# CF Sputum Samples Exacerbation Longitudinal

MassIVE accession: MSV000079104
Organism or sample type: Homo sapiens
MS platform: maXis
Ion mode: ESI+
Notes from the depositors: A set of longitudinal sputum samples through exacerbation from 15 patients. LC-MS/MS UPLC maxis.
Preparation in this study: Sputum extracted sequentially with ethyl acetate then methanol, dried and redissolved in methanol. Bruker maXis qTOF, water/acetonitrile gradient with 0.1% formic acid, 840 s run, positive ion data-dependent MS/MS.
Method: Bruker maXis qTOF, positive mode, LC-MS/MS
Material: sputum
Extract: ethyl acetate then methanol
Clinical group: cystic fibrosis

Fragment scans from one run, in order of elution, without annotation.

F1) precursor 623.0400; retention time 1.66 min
169.0628,431
255.9279,511
274.0976,416
330.1537,455
348.1888,400
415.9665,544
423.6857,511
426.9445,400
429.8610,407
438.9575,463
446.8652,440
448.8672,503
451.7841,559
465.8773,479
468.8675,400
478.0056,496
480.3264,424
483.7434,479
485.2372,663
493.4610,567
496.8533,583
522.7887,375
529.2199,392
540.0087,999
543.7772,392
576.7678,431
577.4611,407
594.2629,416

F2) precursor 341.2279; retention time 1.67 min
110.0727,999
117.0674,361
127.0948,394
129.1001,516
174.0861,394
185.0783,361
212.1511,394
229.0321,377
240.1770,405
241.1825,366
267.8698,394
275.8963,355
276.1646,733
279.9007,372
280.1742,405
284.9006,416
285.1829,389
294.9153,400
304.2242,472
305.9066,527
313.2108,488
315.2110,383
318.1861,372
319.7229,577
320.8934,494
329.9187,383
335.2321,389
339.0728,389

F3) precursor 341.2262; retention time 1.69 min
110.0710,999
126.0559,246
176.0664,212
186.1276,215
212.1492,404
235.1528,459
238.8916,240
240.1832,322
241.9435,267
244.9173,212
246.0969,212
247.0094,243
249.9301,219
251.0482,267
251.0829,363
252.8805,263
254.1797,229
262.1902,222
269.8636,257
269.9192,226
270.9155,243
276.1727,250
280.1669,356
281.9254,222
291.8967,229
299.9081,240
320.2268,233
333.2092,417

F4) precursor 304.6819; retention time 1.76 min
107.0480,317
120.0778,504
125.0747,287
136.0654,307
151.0814,287
183.0424,317
197.1356,376
201.9343,386
215.9363,307
230.9300,475
232.0388,406
237.0097,302
244.9213,287
257.1392,297
259.9039,400
261.9131,307
262.9313,490
263.9109,999
266.9053,307
268.1018,287
269.9225,371
278.8629,361
279.9240,336
280.9409,351
281.1140,302
281.9119,287
281.9571,311
282.9081,302

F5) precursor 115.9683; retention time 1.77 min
110.9689,999

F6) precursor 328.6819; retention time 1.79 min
110.0733,999
129.1001,541
141.0740,533
155.0993,866
175.9396,566
195.1204,591
201.9626,583
209.9451,508
217.1192,782
227.0186,583
234.9011,533
235.1138,758
239.1531,716
240.1381,807
244.9219,541
245.0833,558
248.8928,624
261.8938,608
262.9290,791
266.9357,549
278.9131,500
280.8972,533
286.0338,616
294.9068,575
299.9178,508
302.8961,566
314.1554,508
320.9005,533

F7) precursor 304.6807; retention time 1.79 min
115.0883,309
120.0832,652
129.1031,439
168.9774,333
183.0640,314
201.8947,309
211.1349,333
212.9221,898
214.1211,319
216.8966,290
226.9116,309
230.8096,290
231.9145,280
236.9069,299
240.0619,309
240.9168,304
242.9095,386
244.1775,309
245.8956,376
247.8996,299
249.1095,290
252.8805,323
263.9069,999
269.9127,376
272.9127,319
289.1524,304
294.1848,613
300.8905,343

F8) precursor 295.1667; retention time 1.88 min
129.1048,999
130.1032,390
134.9430,754
148.1311,443
173.0766,417
183.1178,655
186.9185,655
194.9120,390
194.9342,562
196.9400,437
197.9388,417
215.8924,463
221.9287,470
232.9309,708
233.8978,556
233.9617,430
237.9420,463
242.9243,457
246.2187,496
249.9049,437
250.9410,430
251.9133,430
252.9090,410
257.2573,404
260.9186,417
267.9088,450
269.9253,457
280.0772,490

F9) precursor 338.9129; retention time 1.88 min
110.0714,999
129.1064,203
138.0996,260
157.1017,238
186.9675,206
190.0882,216
191.1115,235
203.9103,228
224.8893,244
224.9184,225
228.8605,216
243.0933,212
248.9399,200
254.0529,209
259.8815,279
273.9527,203
274.8908,247
276.9078,270
278.9160,206
280.1675,409
290.8970,577
296.9181,203
302.8961,219
305.8831,216
314.9260,200
315.2163,241
321.0111,216
338.9116,333

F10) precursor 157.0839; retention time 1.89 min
88.9496,198
90.9485,171
97.9563,370
106.9636,250
107.0130,38
107.9601,185
115.9670,999
116.9323,311
120.9252,192
120.9458,209
122.9502,188
124.9747,534
130.0624,188
133.9812,428
134.9445,421
134.9834,144
135.9702,137
137.9617,236
138.9518,175
140.9677,212
142.9837,236
143.9846,192
146.9683,263
148.9535,157
149.0190,222
150.9714,185
152.9537,195
153.1901,65

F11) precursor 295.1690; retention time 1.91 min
120.0797,999
129.1079,909
136.0749,585
152.9561,594
153.9472,558
165.0577,639
180.0525,576
202.0956,549
203.9160,747
207.8970,603
216.0767,630
230.9566,549
237.1138,612
242.9382,657
244.8715,558
249.0907,576
250.1189,540
252.9153,576
260.9140,936
260.9509,576
261.9165,513
267.9186,630
269.9293,585
270.0958,684
270.9254,675
278.9265,747
279.8175,594
281.9154,567

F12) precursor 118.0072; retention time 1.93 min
97.9982,999
113.0055,277
115.9697,869

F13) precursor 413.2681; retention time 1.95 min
189.0387,315
216.9259,320
219.0504,369
254.9373,337
256.1826,380
263.0933,369
274.1141,413
279.0889,310
292.9079,348
299.1084,337
301.8648,342
303.7939,391
306.9099,315
310.9150,358
312.8622,467
316.8522,999
318.8737,331
322.3425,434
332.8701,310
335.8811,310
342.9317,337
350.8824,445
352.8772,391
369.8734,358
370.8792,803
386.9141,364
387.8856,413
388.8963,532

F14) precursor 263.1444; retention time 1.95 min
88.9515,535
110.0734,728
125.8995,435
128.9865,407
131.0539,385
134.0371,435
148.0464,371
154.0139,392
165.9692,407
168.9082,442
175.0011,385
176.8939,514
176.9813,421
182.9859,514
183.9537,421
186.9240,464
191.9420,414
198.9286,450
214.9304,435
216.9419,863
218.9371,428
221.9228,999
230.9305,400
231.1332,407
234.9523,442
236.9514,407
239.9364,557
250.9442,407

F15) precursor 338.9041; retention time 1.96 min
110.0712,956
120.0817,534
152.0591,637
166.0872,861
194.9148,775
203.1494,568
203.9160,551
207.1057,568
224.9094,612
234.9155,646
244.9337,525
245.0926,586
252.1436,551
257.1169,551
263.1740,586
269.9180,999
278.8894,534
279.9189,655
285.2064,612
298.9191,655
299.9212,646
304.1895,560
304.9154,620
305.8704,973
309.1699,542
321.3571,594
324.9311,594
332.7115,586

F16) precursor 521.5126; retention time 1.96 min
242.0828,371
262.0806,447
341.2127,500
344.3077,386
367.1304,386
386.7419,424
388.8387,553
394.8346,469
395.4837,454
396.0654,484
415.0334,409
419.3260,431
425.0427,416
428.1544,469
433.4666,477
436.1225,522
444.8103,409
446.2133,439
451.4989,424
464.3235,447
464.8469,447
469.0572,424
471.8889,401
475.3365,613
491.6942,379
498.4864,870
507.4917,999
519.2544,401

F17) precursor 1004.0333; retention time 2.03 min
180.9723,140
644.0010,121
713.4452,102
781.5684,142
817.4574,78
818.7667,76
831.2167,116
882.5002,40
886.8451,107
891.5096,102
922.0548,123
923.7719,59
928.8114,80
931.0934,62
940.2919,19
944.0031,999
945.0002,275
945.0222,244
945.4987,40
945.9883,69
946.0495,26
946.4413,31
947.6907,28
947.9113,95
950.9222,73
951.0634,64

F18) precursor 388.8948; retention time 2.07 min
132.1026,390
149.0243,999
159.0761,294
189.1192,260
197.1329,571
200.9457,252
208.0820,269
213.0919,290
215.9597,290
231.0959,290
241.0793,541
246.1843,269
258.0879,260
261.0570,306
265.0369,298
272.8963,319
284.8709,264
305.1100,315
312.9171,281
314.2225,348
327.3715,311
328.9145,281
329.8789,298
334.8581,441
347.6839,327
359.2566,264
370.8922,315
373.0840,311

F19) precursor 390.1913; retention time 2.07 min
116.9318,500
129.0656,468
141.1024,460
149.0267,476
168.0667,468
178.0047,562
202.0956,523
213.0855,468
231.0959,554
243.1367,468
245.0459,570
251.9225,500
269.9110,476
274.9253,507
278.8429,578
292.9145,492
294.9102,695
297.0330,539
306.9064,507
310.9178,640
312.9158,999
316.8562,632
320.8994,484
352.8687,500
355.1417,515
360.3778,500
366.8521,601
371.1721,484

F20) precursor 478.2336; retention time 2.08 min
110.0734,442
120.0805,407
165.1088,400
190.0607,392
199.0740,428
203.1012,999
209.0867,371
233.0950,385
242.0735,378
276.1344,392
294.9068,442
306.1399,464
310.9150,414
335.3670,385
343.1750,450
345.0985,457
348.8650,414
349.3186,414
358.8568,392
362.2921,450
375.8569,457
380.8196,407
382.8558,535
388.8269,378
405.3477,592
427.3600,428
432.8287,442
476.3191,678

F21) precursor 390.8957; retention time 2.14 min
102.0586,938
145.9880,453
149.0217,453
167.0787,476
170.9623,469
197.1263,492
197.9439,515
212.7719,438
224.8945,446
229.1496,453
264.0723,584
276.8922,630
280.8938,753
281.9088,530
283.8468,522
287.1153,546
292.9093,446
305.1483,484
311.8914,530
312.9095,999
313.2037,630
313.9050,584
321.0860,446
325.9758,738
328.3806,469
329.8862,569
366.8673,530
385.9752,538

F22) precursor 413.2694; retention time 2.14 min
132.1109,694
139.0930,559
157.1317,491
169.1378,491
215.1299,491
240.1020,660
243.8697,559
254.8751,533
256.8881,525
265.0045,517
274.8904,770
283.8636,517
292.9057,610
294.3295,550
310.9140,669
316.8608,796
325.2181,567
332.8656,517
333.3981,584
337.2100,542
352.8736,787
354.8679,677
356.8751,517
367.8858,491
368.8920,576
370.8891,999
371.8685,533
398.7474,500

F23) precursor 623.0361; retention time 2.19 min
125.9933,289
149.9485,254
171.0794,269
237.9174,279
240.1328,269
250.9442,238
289.1456,238
309.9472,254
326.1232,309
328.0524,264
396.1724,294
406.2096,345
413.9961,284
415.9665,238
423.0591,269
428.8506,243
432.1252,345
450.8117,249
455.8754,350
470.7828,294
477.9956,416
502.6013,279
504.2759,264
507.1581,314
540.0107,893
564.2849,279
589.7546,355
623.0397,999

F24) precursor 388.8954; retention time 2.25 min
102.0571,999
134.9448,582
136.0654,598
149.0244,732
167.0821,724
172.9562,496
195.0565,559
197.1296,621
212.1019,511
250.0465,543
256.8839,598
257.0428,511
273.8431,511
274.1075,700
276.8955,889
280.9085,551
290.8972,543
291.1559,503
294.8983,661
296.3714,519
297.8957,559
299.9005,519
300.8976,904
312.3836,519
329.9042,700
330.9007,614
339.3990,551
370.8925,841

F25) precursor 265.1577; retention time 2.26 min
97.0411,311
99.0016,338
116.9297,376
120.0818,999
121.0806,376
121.1025,548
134.9446,349
140.0429,338
140.9960,301
145.0013,328
151.0154,311
158.0586,392
162.9423,344
173.0688,311
176.9045,349
180.9554,537
181.0274,365
184.0724,333
192.9470,322
194.1015,328
194.9064,398
199.9229,354
212.9491,322
221.9282,354
230.9320,682
231.9345,387
246.9300,564
248.9431,333

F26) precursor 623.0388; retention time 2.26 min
165.0577,312
166.0179,284
182.0797,358
193.1019,335
200.0355,386
231.0962,284
240.1082,358
250.0874,301
281.1274,312
357.9940,369
410.8396,289
422.1018,335
426.3321,335
429.3536,403
439.8294,431
460.7795,352
464.4179,306
471.8587,579
491.8134,363
513.7815,306
518.8962,306
532.2735,312
540.0057,930
558.0125,289
562.7730,324
573.2220,306
577.2889,284
623.0436,999

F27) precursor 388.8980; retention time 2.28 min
110.0755,446
115.0865,452
132.1012,439
149.0229,432
173.0949,722
185.9050,486
229.0773,432
231.0990,567
238.1355,432
243.1327,999
286.9366,500
291.9137,479
292.8896,432
312.9129,607
321.3820,452
322.1245,513
329.1780,432
329.8916,459
330.4033,493
330.9227,506
331.2177,500
332.3814,493
344.3521,635
352.8762,878
359.8688,466
368.8883,601
372.8918,891
375.1666,432

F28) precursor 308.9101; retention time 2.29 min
122.0703,400
129.1013,671
136.0747,428
162.0518,528
169.0136,392
192.0137,457
193.8853,421
195.1093,457
215.8898,507
224.8915,450
226.9376,428
230.9302,428
231.9327,535
232.9279,392
234.9338,599
237.9911,500
238.0525,521
238.1170,392
245.9159,464
250.7929,592
251.1050,435
251.9084,999
252.1279,428
252.9596,400
255.0753,471
256.0871,428
269.9203,478
270.2201,514

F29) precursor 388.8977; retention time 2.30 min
129.1018,670
149.0233,999
167.0813,424
189.1208,417
213.0880,506
215.9451,386
220.1475,392
269.9225,430
276.8914,519
281.8910,411
291.8967,398
294.9092,417
299.9045,734
301.8994,392
312.6897,424
312.9170,613
325.9004,417
327.1879,411
329.8883,392
331.3843,411
334.8704,493
350.2715,424
352.3904,531
353.0332,449
354.9167,386
359.1321,430
370.8775,576
373.1993,461

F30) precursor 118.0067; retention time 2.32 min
97.9932,982
98.0967,999
115.9482,699

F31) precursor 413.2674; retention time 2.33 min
95.0846,519
145.0732,496
232.9248,519
232.9917,653
239.0362,503
243.7889,708
256.8856,684
261.0956,519
288.9967,551
289.7517,488
289.9109,503
290.9488,511
302.8615,503
304.3387,582
316.8541,677
317.8844,519
319.8960,543
320.9097,488
325.3868,582
327.8832,488
331.2213,677
334.8619,582
349.8582,527
350.8776,535
352.8730,519
353.1192,496
365.1653,527
370.8873,999

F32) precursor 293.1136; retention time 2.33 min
91.0510,484
97.9943,636
103.0542,462
108.0532,447
117.9412,613
119.0482,462
134.9449,810
136.0584,454
136.0787,590
150.0363,492
152.9547,818
166.0102,454
167.0221,492
184.0265,477
194.9037,999
200.9485,454
204.0894,454
209.9653,530
210.8949,515
229.0863,462
236.9055,507
246.9437,568
251.9012,469
260.9959,484
268.9196,447
269.9127,538
270.9207,484
290.9013,454

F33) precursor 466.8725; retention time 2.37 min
275.0111,233
321.8889,212
334.8569,307
341.2017,240
341.8821,194
347.9289,311
350.8006,251
352.8793,307
357.2150,205
358.4159,222
363.3345,230
363.9038,215
370.8867,999
374.8852,233
387.8542,205
388.8943,441
392.1737,212
396.3625,233
400.8604,215
402.8872,240
403.8225,251
406.9097,219
414.0731,268
418.9796,198
419.9824,198
422.8422,282
451.2386,198
458.6971,311

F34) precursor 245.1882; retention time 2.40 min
98.9739,431
116.9361,513
134.9410,431
138.0599,440
144.0013,614
144.0754,513
147.1179,449
161.9201,403
163.9244,367
163.9983,999
164.0493,367
168.9231,568
170.0657,467
170.9623,394
173.9312,522
180.9188,532
186.9049,440
186.9267,541
193.9601,513
195.9135,467
198.9308,532
200.9400,578
212.9244,724
213.9231,586
230.9366,559
237.0495,586
239.9386,687
240.9292,724

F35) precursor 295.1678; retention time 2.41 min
120.0816,999
131.9759,518
136.0376,500
136.0699,527
137.0818,563
153.0300,536
153.9851,481
158.9345,590
161.0147,500
162.0493,527
173.0347,509
181.0901,490
190.0388,527
206.8978,690
208.9284,663
224.8945,536
227.0965,917
231.9325,581
232.9229,563
236.1097,490
254.9164,545
255.8865,608
260.8949,836
269.9192,645
275.8996,500
278.9087,554
279.0556,572
281.0740,581

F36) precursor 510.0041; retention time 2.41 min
279.1359,506
280.1364,884
290.0872,346
310.1422,352
313.1263,333
327.1015,327
341.7827,384
363.1828,474
370.3329,340
370.8747,410
371.8933,359
373.3531,352
382.3942,416
383.8550,371
384.8694,359
388.9025,999
406.8918,429
413.8787,333
415.3456,423
428.5086,493
431.3394,371
435.9854,327
454.8010,371
463.8348,352
464.8168,397
471.3012,327
494.2601,468
494.7440,346

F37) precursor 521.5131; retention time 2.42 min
244.1122,583
284.0950,657
304.1443,694
345.6681,611
349.0769,999
350.8664,657
371.2314,694
384.8304,694
388.8543,731
395.4834,518
397.8299,638
408.8452,518
414.9118,537
423.8455,555
427.9115,675
433.4861,666
434.8185,527
442.3289,601
451.4995,842
457.3213,564
460.6769,583
470.8692,833
473.3254,657
477.1650,675
480.6798,611
487.2471,592
498.5038,611
499.0338,555

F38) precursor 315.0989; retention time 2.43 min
115.0862,338
122.0923,304
129.1010,309
134.9441,314
140.9190,304
161.0627,304
172.8803,304
183.9024,294
187.0791,304
194.9120,323
196.0417,309
203.9217,362
204.9490,285
232.0357,314
233.8978,488
237.9267,352
242.9072,299
245.8957,290
258.8929,430
263.9066,613
265.9157,290
269.9210,285
273.9296,348
274.8791,290
276.9199,396
278.9041,425
294.9225,999
296.9127,526

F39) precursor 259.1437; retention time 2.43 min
101.9488,413
106.9595,357
111.0821,441
118.0882,396
124.9761,569
131.0448,340
131.0721,335
133.9807,614
138.9546,346
143.9940,335
147.1179,335
159.0979,580
163.9639,346
168.0860,374
175.0380,385
175.0854,374
197.8992,407
198.9174,999
200.9279,742
203.0672,391
216.9330,363
219.0769,352
231.0364,407
236.9503,764
240.1637,441
248.9494,480
254.9585,664
255.9661,714

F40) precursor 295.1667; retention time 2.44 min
100.9938,357
110.0671,357
119.0504,345
120.0818,684
134.9388,454
136.0754,999
137.0818,412
138.0669,388
146.9104,400
161.9556,515
166.0333,351
170.0475,363
171.9735,490
194.9203,497
195.0843,406
198.0504,424
203.9416,412
210.0547,339
210.9065,388
213.9406,400
215.8749,388
220.8804,363
230.9259,388
240.1482,394
251.0230,351
260.9236,412
270.9190,787
288.9054,581

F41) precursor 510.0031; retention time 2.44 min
230.1237,423
234.1261,491
238.1201,550
279.1375,719
311.8808,584
336.1729,508
344.8804,508
348.3448,500
352.8801,440
353.8639,474
368.1225,432
368.1760,449
376.1270,576
388.8871,999
389.0192,525
399.1727,440
405.9850,457
407.4781,449
418.0229,440
420.9291,559
423.3007,533
434.8558,474
449.8065,483
453.1684,466
465.2975,483
471.1888,957
507.6827,500
507.7365,517

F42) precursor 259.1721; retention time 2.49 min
106.9657,477
115.9667,450
129.1041,659
130.0679,653
132.0822,999
133.9826,725
134.9428,438
143.9965,614
144.0825,738
152.9561,411
157.0966,542
170.0666,464
172.9704,470
177.9410,464
183.0801,431
185.1281,457
186.0515,450
198.9196,457
199.8891,418
200.9266,705
216.9288,725
218.9410,496
222.9468,431
229.0923,418
230.9412,483
234.9365,627
239.1192,450
254.9577,555

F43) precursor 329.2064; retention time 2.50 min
110.0759,400
127.0567,412
129.1033,999
152.0738,425
165.0515,462
175.1328,468
199.1189,387
209.0924,381
212.0990,387
212.1222,481
212.9868,387
216.0767,418
224.8975,450
226.1606,400
229.1572,631
257.2062,400
265.8865,418
267.9251,468
268.8902,393
280.1605,406
280.8705,387
285.9295,400
288.9392,443
291.3529,381
297.2080,381
299.8971,724
304.0576,468
305.8905,425

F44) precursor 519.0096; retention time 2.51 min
216.1381,328
217.1194,344
231.0697,317
282.0892,333
304.1502,529
314.1696,333
352.7603,328
394.6685,344
394.8781,418
397.0760,338
399.1966,380
400.1873,333
402.1685,344
414.8712,365
416.8518,349
417.7706,386
417.8398,322
425.8350,360
435.0883,338
441.3123,354
447.6985,328
451.8179,322
475.2281,370
475.8357,380
488.0954,328
498.5049,999
507.9966,407
517.3398,666

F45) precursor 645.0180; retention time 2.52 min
204.0866,887
277.2202,605
402.2124,662
427.8950,731
437.7450,985
475.8183,999
478.8620,774
483.2139,633
488.1437,859
493.1649,985
495.2487,690
509.1546,760
509.6082,985
513.3215,760
524.2231,619
527.8107,873
531.5254,619
532.2827,985
546.8445,717
577.1694,647
581.7302,633
587.6927,690
619.4664,717
642.3303,619
642.3657,690
643.3042,731
643.3496,788
645.0171,942

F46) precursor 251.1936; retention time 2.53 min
113.0690,268
127.0926,259
129.1026,999
130.1002,272
135.0690,305
146.9128,280
155.0654,280
155.9738,263
169.0369,297
178.0127,326
180.9494,284
181.1705,276
181.9213,276
186.9294,334
191.0057,289
194.9231,268
197.1645,297
199.9229,268
214.0919,343
214.9635,318
216.9323,648
216.9758,334
217.9305,263
219.1299,259
234.9443,447
235.9548,284
239.9404,451
242.1943,268

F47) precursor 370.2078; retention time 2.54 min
110.0755,961
129.1022,691
131.0880,556
147.1164,511
170.1046,511
202.1228,511
209.1298,511
215.0949,526
219.0327,556
235.1169,668
241.8970,601
242.1447,511
244.1608,961
246.9406,526
250.1346,586
252.8742,548
254.0973,593
258.1454,541
260.9124,781
280.8171,571
284.1923,541
296.7587,601
297.0941,518
307.0285,533
318.8539,563
330.1590,563
349.6721,849
354.8811,999

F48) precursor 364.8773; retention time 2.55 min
115.0875,140
129.1025,711
130.0880,386
136.0724,108
141.1031,344
143.1166,139
147.1107,224
169.0996,282
180.1117,293
181.0975,129
181.1316,117
199.1096,490
200.1401,182
201.1376,151
226.1600,261
227.1043,298
228.1066,131
244.1676,999
245.1743,234
252.1436,141
260.1895,126
263.1707,104
297.1924,151
298.1923,137
305.8697,131
315.2028,218
324.1585,132
332.1819,163

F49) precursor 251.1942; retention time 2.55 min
129.1024,999
130.0838,346
130.1064,284
147.1147,813
148.1190,284
152.9546,289
154.9663,364
157.0968,306
158.9707,289
164.9257,298
165.9923,271
182.9435,373
183.9348,280
188.0330,280
195.1316,302
196.9456,315
197.1647,373
198.9280,444
200.9469,364
201.9456,568
206.1271,351
208.9342,293
216.9343,471
234.9441,581
238.9100,284
239.9355,635
242.0766,298
247.0845,306

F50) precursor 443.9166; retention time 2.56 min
129.1090,621
133.0602,638
135.0019,512
138.0528,529
170.0579,520
195.0398,630
205.0857,588
217.0754,537
230.1135,999
245.0788,520
255.1262,596
268.7630,588
273.9099,562
288.8918,512
302.3560,688
329.9006,588
339.2157,579
357.8359,554
360.6688,537
367.8591,529
373.1686,520
375.1550,596
377.2047,546
382.6744,529
388.0463,596
388.9171,663
392.1461,688
411.7235,705

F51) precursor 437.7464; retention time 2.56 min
112.0470,463
127.0844,675
152.0566,483
155.0821,999
190.0772,490
215.1381,529
219.1623,450
223.1095,820
224.1550,569
236.1556,430
242.0549,417
242.1230,516
244.1353,476
250.1440,430
278.0558,463
293.1357,423
308.1559,490
316.1906,522
332.8823,423
336.0963,450
369.1351,470
375.8646,463
381.6551,437
386.0612,437
388.7091,423
389.1173,695
405.2115,457
411.3480,476
